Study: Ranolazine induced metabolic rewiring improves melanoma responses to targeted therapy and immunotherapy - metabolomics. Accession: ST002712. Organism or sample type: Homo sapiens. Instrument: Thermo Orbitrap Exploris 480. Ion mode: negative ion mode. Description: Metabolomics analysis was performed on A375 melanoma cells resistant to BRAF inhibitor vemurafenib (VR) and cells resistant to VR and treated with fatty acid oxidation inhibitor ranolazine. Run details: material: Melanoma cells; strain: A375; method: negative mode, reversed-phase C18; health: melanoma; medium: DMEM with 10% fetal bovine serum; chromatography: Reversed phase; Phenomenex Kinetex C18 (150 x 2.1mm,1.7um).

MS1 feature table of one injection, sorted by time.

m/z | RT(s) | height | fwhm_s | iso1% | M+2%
117.056 | 117 | 8.0e4 | 21 | - | -
339.181 | 117 | 5.2e4 | 2 | - | -
379.156 | 117 | 5.0e5 | 2 | 20 | -
227.401 | 117 | 2.2e5 | 2 | - | -
429.213 | 117 | 1.5e5 | 7 | - | -
396.146 | 117 | 1.2e5 | 2 | - | -
369.127 | 117 | 8.4e4 | 2 | - | -
447.143 | 117 | 8.0e4 | 3 | - | -
464.315 | 117 | 7.0e4 | 3 | - | -
225.150 | 117 | 6.6e4 | 1 | - | -
171.048 | 117 | 6.1e4 | 5 | - | -
162.104 | 117 | 5.8e4 | 4 | - | -
243.160 | 118 | 5.3e5 | 2 | 15 | -
279.164 | 118 | 5.3e5 | 2 | 16 | -
597.305 | 118 | 3.5e5 | 2 | 45 | -
355.176 | 118 | 1.3e5 | 7 | - | -
443.229 | 118 | 8.9e4 | 6 | - | -
489.234 | 118 | 8.3e4 | 5 | - | -
496.268 | 118 | 8.2e4 | 2 | - | -
149.061 | 118 | 6.3e4 | 3 | - | -
171.066 | 118 | 5.9e4 | 1 | - | -
359.171 | 118 | 5.4e5 | 7 | 25 | -
491.192 | 118 | 4.5e5 | 2 | 29 | -
522.284 | 118 | 4.0e5 | 2 | 26 | -
253.145 | 118 | 3.6e5 | 1 | - | -
401.218 | 118 | 2.4e5 | 2 | - | -
477.177 | 118 | 2.0e5 | 1 | - | -
169.087 | 118 | 2.0e5 | 6 | - | -
287.186 | 118 | 1.9e5 | 3 | - | -
347.208 | 118 | 1.5e5 | 3 | - | -
333.192 | 118 | 1.4e5 | 2 | - | -
459.224 | 118 | 1.2e5 | 8 | - | -
238.098 | 118 | 1.2e5 | 9 | - | -
461.159 | 118 | 1.1e5 | 3 | - | -
399.166 | 118 | 1.1e5 | 8 | - | -
459.260 | 118 | 1.0e5 | 4 | - | -
270.207 | 118 | 7.7e4 | 2 | - | -
373.223 | 118 | 7.5e4 | 12 | - | -
411.203 | 118 | 7.1e4 | 2 | - | -
346.159 | 118 | 6.4e4 | 2 | - | -
433.263 | 118 | 6.1e4 | 4 | - | -
419.247 | 118 | 5.4e4 | 3 | - | -
160.936 | 118 | 3.3e5 | 8 | - | -
145.963 | 118 | 1.9e5 | 22 | - | -
418.326 | 118 | 1.5e5 | 7 | - | -
447.224 | 118 | 1.1e5 | 4 | - | -
745.550 | 118 | 1.1e5 | 5 | - | -
273.075 | 118 | 1.0e5 | 6 | - | -
413.182 | 118 | 9.1e4 | 5 | - | -
457.208 | 118 | 6.1e4 | 4 | - | -
150.002 | 118 | 1.8e5 | 2 | - | -
554.347 | 118 | 1.4e5 | 2 | - | -
256.192 | 118 | 9.3e4 | 1 | - | -
782.496 | 118 | 9.1e4 | 5 | - | -
824.545 | 118 | 9.1e4 | 4 | - | -
369.192 | 118 | 8.6e4 | 6 | - | -
208.105 | 118 | 8.2e4 | 8 | - | -
393.172 | 119 | 5.4e5 | 3 | 21 | -
299.114 | 119 | 3.5e5 | 3 | - | -
271.155 | 119 | 1.5e5 | 3 | - | -
337.184 | 119 | 1.3e5 | 2 | - | -
405.213 | 119 | 1.1e5 | 8 | - | -
367.262 | 119 | 1.1e5 | 5 | - | -
473.239 | 119 | 9.4e4 | 5 | - | -
410.162 | 119 | 9.4e4 | 1 | - | -
538.351 | 119 | 7.7e4 | 2 | - | -
301.202 | 119 | 7.2e4 | 3 | - | -
209.103 | 119 | 7.1e4 | 8 | - | -
390.276 | 119 | 5.8e4 | 4 | - | -
397.227 | 119 | 7.0e5 | 1 | - | -
421.227 | 119 | 3.8e5 | 2 | - | -
407.187 | 119 | 3.6e5 | 2 | 21 | -
389.182 | 119 | 3.6e5 | 2 | - | -
403.306 | 119 | 2.7e5 | 6 | - | -
415.197 | 119 | 2.5e5 | 5 | - | -
433.208 | 119 | 2.5e5 | 3 | - | -
305.216 | 119 | 1.5e5 | 2 | - | -
602.327 | 119 | 1.3e5 | 2 | - | -
359.207 | 119 | 1.2e5 | 4 | - | -
487.255 | 119 | 9.6e4 | 5 | - | -
471.224 | 119 | 7.7e4 | 4 | - | -
392.309 | 119 | 7.4e4 | 4 | - | -
81.296 | 119 | 6.7e4 | 1 | - | -
419.192 | 119 | 2.1e5 | 2 | - | -
401.182 | 119 | 2.0e5 | 9 | - | -
323.190 | 119 | 1.5e5 | 2 | - | -
279.124 | 119 | 9.1e4 | 4 | - | -
641.370 | 119 | 7.1e4 | 3 | - | -
475.175 | 119 | 7.0e4 | 2 | - | -
281.249 | 119 | 6.7e4 | 4 | - | -
489.270 | 119 | 6.6e4 | 2 | - | -
355.212 | 119 | 6.2e4 | 2 | - | -
481.246 | 119 | 5.9e4 | 2 | - | -
509.289 | 120 | 3.7e5 | 2 | 27 | -
329.197 | 120 | 3.6e5 | 3 | 22 | -
482.255 | 120 | 2.8e5 | 2 | - | -
441.253 | 120 | 2.7e5 | 1 | - | -
377.290 | 120 | 2.1e5 | 5 | - | -
329.288 | 120 | 1.3e5 | 5 | - | -
469.283 | 120 | 1.1e5 | 5 | - | -
159.939 | 120 | 1.1e5 | 7 | - | -
792.554 | 120 | 8.9e4 | 4 | - | -
832.512 | 120 | 8.2e4 | 2 | - | -
475.219 | 120 | 6.1e4 | 9 | - | -
177.092 | 120 | 3.8e5 | 2 | - | -
365.265 | 120 | 3.3e5 | 4 | - | -
255.160 | 120 | 2.2e5 | 2 | - | -
377.299 | 120 | 1.4e5 | 4 | - | -
763.532 | 120 | 1.2e5 | 2 | - | -
399.202 | 120 | 1.2e5 | 4 | - | -
763.512 | 120 | 1.1e5 | 4 | - | -
467.232 | 120 | 1.0e5 | 5 | - | -
850.560 | 120 | 1.0e5 | 3 | - | -
389.327 | 120 | 9.0e4 | 1 | - | -
520.393 | 120 | 8.8e4 | 4 | - | -
435.278 | 120 | 8.7e4 | 6 | - | -
427.234 | 120 | 5.4e4 | 2 | - | -
299.187 | 120 | 5.0e5 | 2 | 16 | -
391.315 | 120 | 2.9e5 | 5 | - | -
271.192 | 120 | 1.5e5 | 1 | - | -
419.283 | 120 | 1.4e5 | 5 | - | -
269.212 | 120 | 1.1e5 | 2 | - | -
534.409 | 120 | 1.1e5 | 2 | - | -
373.242 | 120 | 1.0e5 | 7 | - | -
421.299 | 120 | 6.7e4 | 2 | - | -
215.165 | 120 | 6.3e5 | 2 | - | -
388.253 | 120 | 5.8e5 | 1 | - | -
66.591 | 120 | 4.5e5 | 1 | - | -
367.161 | 120 | 2.4e5 | 1 | - | -
251.092 | 121 | 7.3e5 | 2 | - | -
415.234 | 121 | 6.3e5 | 2 | - | -
811.532 | 121 | 5.5e5 | 12 | - | -
114.934 | 121 | 5.0e5 | 2 | - | -
104.540 | 121 | 3.6e5 | 1 | - | -
641.406 | 121 | 3.4e5 | 2 | - | -
311.187 | 121 | 2.5e5 | 1 | - | -
327.218 | 121 | 2.5e5 | 2 | - | -
759.566 | 121 | 2.3e5 | 9 | - | -
447.168 | 121 | 1.9e5 | 3 | - | -
722.513 | 121 | 7.4e5 | 10 | 55 | -
557.276 | 121 | 5.9e5 | 2 | - | -
100.786 | 121 | 5.8e5 | 2 | - | -
930.981 | 121 | 5.6e5 | 2 | 85 | -
751.909 | 121 | 4.8e5 | 2 | - | -
277.145 | 121 | 4.8e5 | 1 | - | -
104.288 | 121 | 4.3e5 | 2 | - | -
284.268 | 121 | 3.0e5 | 11 | - | -
311.117 | 121 | 2.8e5 | 10 | - | -
433.151 | 121 | 2.7e5 | 3 | - | -
444.198 | 121 | 1.9e5 | 3 | - | -
421.263 | 121 | 1.9e5 | 4 | - | -
790.539 | 121 | 6.6e5 | 3 | 46 | -
327.265 | 121 | 5.7e5 | 2 | - | -
353.216 | 121 | 3.4e5 | 2 | - | -
128.010 | 121 | 3.4e5 | 2 | - | -
808.513 | 121 | 3.3e5 | 9 | - | -
118.927 | 121 | 2.9e5 | 2 | - | -
741.527 | 121 | 2.7e5 | 2 | - | -
762.507 | 121 | 2.7e5 | 2 | - | -
813.549 | 121 | 2.7e5 | 8 | - | -
211.134 | 121 | 2.7e5 | 3 | - | -
788.524 | 121 | 2.4e5 | 1 | - | -
515.265 | 121 | 2.2e5 | 1 | - | -
145.051 | 121 | 2.1e5 | 2 | - | -
245.103 | 121 | 2.1e5 | 3 | - | -
87.617 | 121 | 2.0e5 | 9 | - | -
219.088 | 121 | 1.8e5 | 4 | - | -
831.424 | 121 | 2.9e5 | 1 | - | -
501.249 | 121 | 2.5e5 | 2 | - | -
761.535 | 121 | 1.8e5 | 2 | - | -
257.176 | 122 | 6.0e5 | 2 | - | -
762.529 | 122 | 3.4e5 | 6 | - | -
357.247 | 122 | 2.8e5 | 3 | - | -
115.076 | 122 | 2.1e5 | 3 | - | -
425.258 | 122 | 5.9e5 | 1 | - | -
445.239 | 122 | 5.2e5 | 3 | - | -
351.221 | 122 | 4.0e5 | 1 | - | -
287.186 | 122 | 2.0e5 | 2 | - | -
299.099 | 122 | 2.0e5 | 1 | - | -
438.253 | 122 | 1.7e5 | 2 | - | -
835.533 | 122 | 5.8e5 | 11 | - | -
471.264 | 122 | 3.8e5 | 23 | - | -
270.208 | 122 | 3.2e5 | 1 | - | -
839.564 | 122 | 3.1e5 | 10 | - | -
236.105 | 122 | 2.5e5 | 1 | - | -
371.226 | 122 | 1.5e5 | 2 | - | -
256.236 | 123 | 2.0e5 | 19 | - | -
146.966 | 123 | 2.5e5 | 3 | - | -
490.281 | 123 | 1.1e5 | 1 | - | -
431.228 | 123 | 1.0e5 | 3 | - | -
287.223 | 123 | 9.9e4 | 2 | - | -
113.024 | 123 | 9.1e4 | 8 | - | -
399.252 | 123 | 7.8e4 | 2 | - | -
357.134 | 123 | 5.0e5 | 2 | 22 | -
421.148 | 123 | 5.0e5 | 6 | - | -
357.123 | 123 | 4.5e5 | 10 | 20 | -
347.208 | 123 | 1.7e5 | 2 | - | -
291.160 | 123 | 1.6e5 | 3 | - | -
109.041 | 123 | 1.5e5 | 1 | - | -
401.218 | 123 | 1.3e5 | 6 | - | -
415.198 | 123 | 1.3e5 | 2 | - | -
772.513 | 123 | 1.3e5 | 5 | - | -
345.192 | 123 | 1.1e5 | 2 | - | -
327.181 | 123 | 1.0e5 | 1 | - | -
733.486 | 123 | 9.7e4 | 6 | - | -
439.273 | 123 | 9.7e4 | 1 | - | -
84.502 | 123 | 9.0e4 | 8 | - | -
99.020 | 123 | 8.8e4 | 4 | - | -
734.497 | 123 | 8.7e4 | 2 | - | -
806.498 | 123 | 8.4e4 | 6 | - | -
689.496 | 123 | 7.4e4 | 5 | - | -
355.213 | 123 | 5.3e4 | 2 | - | -
774.528 | 123 | 6.2e5 | 8 | 47 | -
401.302 | 123 | 4.4e5 | 2 | - | -
790.553 | 123 | 4.2e5 | 8 | - | -
482.255 | 123 | 4.0e5 | 5 | - | -
864.575 | 123 | 2.8e5 | 9 | - | -
554.346 | 123 | 2.4e5 | 3 | - | -
289.054 | 123 | 2.4e5 | 1 | - | -
447.172 | 123 | 2.2e5 | 6 | - | -
365.088 | 123 | 2.0e5 | 1 | - | -
329.197 | 123 | 1.9e5 | 1 | - | -
345.228 | 123 | 1.8e5 | 2 | - | -
211.127 | 123 | 1.7e5 | 6 | - | -
763.532 | 123 | 1.6e5 | 8 | - | -
387.286 | 123 | 1.4e5 | 1 | - | -
733.550 | 123 | 1.4e5 | 6 | - | -
229.145 | 123 | 1.4e5 | 3 | - | -
297.047 | 123 | 1.2e5 | 2 | - | -
445.139 | 123 | 1.1e5 | 4 | - | -
802.560 | 123 | 1.0e5 | 5 | - | -
815.564 | 123 | 1.0e5 | 10 | - | -
399.203 | 123 | 9.5e4 | 2 | - | -
331.176 | 123 | 9.4e4 | 3 | - | -
506.137 | 123 | 9.3e4 | 9 | - | -
459.224 | 123 | 9.2e4 | 2 | - | -
473.239 | 123 | 9.1e4 | 2 | - | -
116.973 | 123 | 8.2e4 | 1 | - | -
87.393 | 123 | 8.1e4 | 7 | - | -
413.218 | 123 | 8.0e4 | 1 | - | -
273.134 | 123 | 7.9e4 | 2 | - | -
433.262 | 123 | 7.9e4 | 2 | - | -
359.208 | 123 | 7.8e4 | 2 | - | -
241.145 | 123 | 7.7e4 | 1 | - | -
299.150 | 123 | 7.6e4 | 4 | - | -
373.187 | 123 | 7.3e4 | 2 | - | -
817.580 | 123 | 7.2e4 | 6 | - | -
159.066 | 123 | 7.0e4 | 2 | - | -
87.728 | 123 | 6.6e4 | 6 | - | -
171.048 | 123 | 6.5e4 | 1 | - | -
215.051 | 124 | 6.7e5 | 2 | 17 | -
809.516 | 124 | 1.3e5 | 6 | - | -
736.513 | 124 | 1.2e5 | 6 | - | -
571.313 | 124 | 1.1e5 | 2 | - | -
463.265 | 124 | 1.1e5 | 2 | - | -
641.091 | 124 | 9.8e4 | 7 | - | -
856.510 | 124 | 7.7e4 | 2 | - | -
333.156 | 124 | 6.1e4 | 2 | - | -
255.124 | 124 | 5.4e4 | 3 | - | -
296.187 | 124 | 1.1e5 | 2 | - | -
944.502 | 124 | 8.7e4 | 2 | - | -
301.166 | 124 | 8.1e4 | 6 | - | -
271.155 | 124 | 7.8e4 | 3 | - | -
409.263 | 124 | 7.2e4 | 2 | - | -
345.155 | 124 | 6.5e4 | 2 | - | -
257.103 | 124 | 6.4e4 | 2 | - | -
113.036 | 124 | 5.0e4 | 2 | - | -
229.181 | 124 | 4.5e5 | 2 | 15 | -
375.239 | 124 | 2.5e5 | 2 | - | -
267.114 | 124 | 9.9e4 | 1 | - | -
431.177 | 124 | 9.8e4 | 2 | - | -
373.242 | 124 | 8.7e4 | 6 | - | -
156.991 | 124 | 6.6e4 | 2 | - | -
80.917 | 124 | 5.1e4 | 2 | - | -
106.041 | 124 | 4.3e5 | 1 | - | -
78.919 | 124 | 5.7e4 | 2 | - | -
957.510 | 125 | 2.2e5 | 4 | 126 | -
462.257 | 125 | 1.6e5 | 2 | - | -
289.087 | 125 | 1.4e5 | 1 | - | -
840.568 | 125 | 1.1e5 | 8 | - | -
437.268 | 125 | 8.2e4 | 2 | - | -
373.223 | 125 | 7.3e4 | 5 | - | -
286.202 | 125 | 2.1e5 | 1 | - | -
281.176 | 125 | 2.0e5 | 2 | - | -
582.378 | 125 | 1.5e5 | 6 | - | -
226.181 | 125 | 1.2e5 | 1 | - | -
237.150 | 125 | 1.2e5 | 4 | - | -
315.218 | 125 | 1.1e5 | 3 | - | -
833.516 | 125 | 1.0e5 | 7 | - | -
483.260 | 125 | 1.0e5 | 4 | - | -
155.108 | 125 | 9.8e4 | 5 | - | -
822.529 | 125 | 8.8e4 | 8 | - | -
387.239 | 125 | 8.3e4 | 5 | - | -
211.095 | 125 | 7.9e4 | 1 | - | -
469.245 | 125 | 7.1e4 | 3 | - | -
796.513 | 125 | 6.8e4 | 5 | - | -
798.529 | 125 | 5.5e4 | 4 | - | -
473.403 | 125 | 5.0e5 | 2 | 25 | -
812.545 | 125 | 4.7e5 | 9 | - | -
480.310 | 125 | 3.1e5 | 5 | 35 | -
481.247 | 125 | 1.8e5 | 3 | 61 | -
720.897 | 125 | 1.8e5 | 2 | - | -
449.312 | 125 | 1.7e5 | 2 | - | -
277.145 | 125 | 1.6e5 | 1 | - | -
445.151 | 125 | 1.5e5 | 1 | - | -
225.111 | 125 | 1.4e5 | 2 | - | -
952.012 | 125 | 1.4e5 | 2 | - | -
463.289 | 125 | 1.3e5 | 2 | - | -
327.254 | 125 | 1.1e5 | 2 | - | -
225.150 | 125 | 8.1e4 | 7 | - | -
698.513 | 125 | 7.3e4 | 6 | - | -
860.543 | 125 | 6.2e4 | 4 | - | -
688.582 | 125 | 6.2e4 | 2 | - | -
555.350 | 125 | 6.1e4 | 2 | - | -
404.328 | 125 | 5.5e4 | 2 | - | -
240.059 | 125 | 7.4e5 | 1 | - | -
366.164 | 125 | 3.7e5 | 10 | - | -
958.517 | 125 | 3.5e5 | 5 | 70 | -
224.028 | 125 | 2.2e5 | 1 | - | -
445.186 | 125 | 2.2e5 | 1 | - | -
225.025 | 125 | 1.9e5 | 1 | - | -
759.501 | 125 | 1.7e5 | 7 | - | -
746.496 | 125 | 1.3e5 | 2 | - | -
187.098 | 125 | 9.4e4 | 15 | - | -
114.020 | 125 | 8.7e4 | 3 | - | -
492.346 | 125 | 7.7e4 | 7 | - | -
443.265 | 125 | 7.3e4 | 4 | - | -
145.051 | 125 | 5.7e4 | 3 | - | -
271.191 | 126 | 5.7e5 | 2 | - | -
585.328 | 126 | 4.1e5 | 1 | 33 | -
430.183 | 126 | 1.3e5 | 6 | - | -
459.166 | 126 | 1.2e5 | 1 | - | -
656.389 | 126 | 1.1e5 | 8 | - | -
407.041 | 126 | 1.1e5 | 1 | - | -
361.223 | 126 | 2.5e5 | 3 | - | -
782.496 | 126 | 1.5e5 | 7 | - | -
97.328 | 126 | 1.2e5 | 4 | - | -
421.057 | 126 | 1.2e5 | 1 | - | -
959.019 | 126 | 3.9e5 | 4 | 47 | -
301.202 | 126 | 1.1e5 | 6 | - | -
259.137 | 126 | 1.0e5 | 1 | - | -
283.192 | 127 | 5.2e5 | 2 | 16 | -
357.228 | 127 | 2.8e5 | 2 | - | -
757.915 | 127 | 2.4e5 | 7 | 85 | -
163.076 | 127 | 1.2e5 | 2 | - | -
359.244 | 127 | 8.6e4 | 2 | - | -
461.239 | 127 | 7.6e4 | 2 | - | -
131.035 | 127 | 7.4e4 | 3 | - | -
501.271 | 127 | 7.2e4 | 2 | - | -
389.274 | 127 | 5.3e5 | 15 | 23 | -
352.202 | 127 | 3.4e5 | 15 | - | -
641.370 | 127 | 1.5e5 | 5 | - | -
800.545 | 127 | 1.0e5 | 6 | - | -
375.308 | 127 | 1.0e5 | 5 | - | -
169.087 | 127 | 8.6e4 | 5 | - | -
295.228 | 127 | 7.4e4 | 5 | - | -
271.119 | 127 | 7.4e4 | 5 | - | -
341.252 | 127 | 7.0e4 | 3 | - | -
229.108 | 127 | 6.4e4 | 3 | - | -
113.061 | 127 | 6.4e4 | 2 | - | -
403.234 | 127 | 6.3e4 | 2 | - | -
383.175 | 127 | 6.5e5 | 15 | - | -
377.299 | 127 | 4.6e5 | 20 | - | -
339.236 | 127 | 2.6e5 | 14 | - | -
405.268 | 127 | 2.3e5 | 6 | - | -
375.277 | 127 | 2.3e5 | 6 | - | -
824.545 | 127 | 1.6e5 | 7 | - | -
286.211 | 127 | 1.5e5 | 2 | - | -
305.176 | 127 | 1.4e5 | 2 | - | -
377.273 | 127 | 1.3e5 | 3 | - | -
325.202 | 127 | 1.2e5 | 6 | - | -
503.163 | 127 | 1.0e5 | 12 | - | -
344.271 | 127 | 9.9e4 | 20 | - | -
397.236 | 127 | 7.9e4 | 1 | - | -
155.071 | 127 | 7.0e4 | 2 | - | -
838.560 | 127 | 6.6e5 | 10 | - | -
371.138 | 127 | 5.1e5 | 9 | - | -
389.255 | 127 | 3.5e5 | 2 | - | -
655.385 | 127 | 3.1e5 | 5 | - | -
329.233 | 127 | 1.6e5 | 8 | - | -
223.134 | 127 | 1.4e5 | 2 | - | -
785.516 | 127 | 1.1e5 | 6 | - | -
387.275 | 127 | 1.0e5 | 10 | - | -
255.160 | 127 | 1.0e5 | 3 | - | -
313.165 | 127 | 8.3e4 | 5 | - | -
489.269 | 127 | 7.0e4 | 1 | - | -
786.673 | 127 | 6.9e4 | 2 | - | -
385.223 | 127 | 6.7e4 | 3 | - | -
241.108 | 127 | 6.6e4 | 6 | - | -
673.482 | 127 | 6.5e4 | 4 | - | -
359.120 | 127 | 5.3e4 | 3 | - | -
417.268 | 128 | 4.1e5 | 12 | - | -
419.283 | 128 | 3.2e5 | 6 | 29 | -
341.233 | 128 | 2.7e5 | 2 | - | -
375.257 | 128 | 1.6e5 | 11 | - | -
103.040 | 128 | 8.4e4 | 4 | - | -
672.498 | 128 | 7.6e4 | 5 | - | -
159.066 | 128 | 7.1e4 | 4 | - | -
345.155 | 128 | 5.7e4 | 3 | - | -
445.281 | 128 | 4.8e4 | 1 | - | -
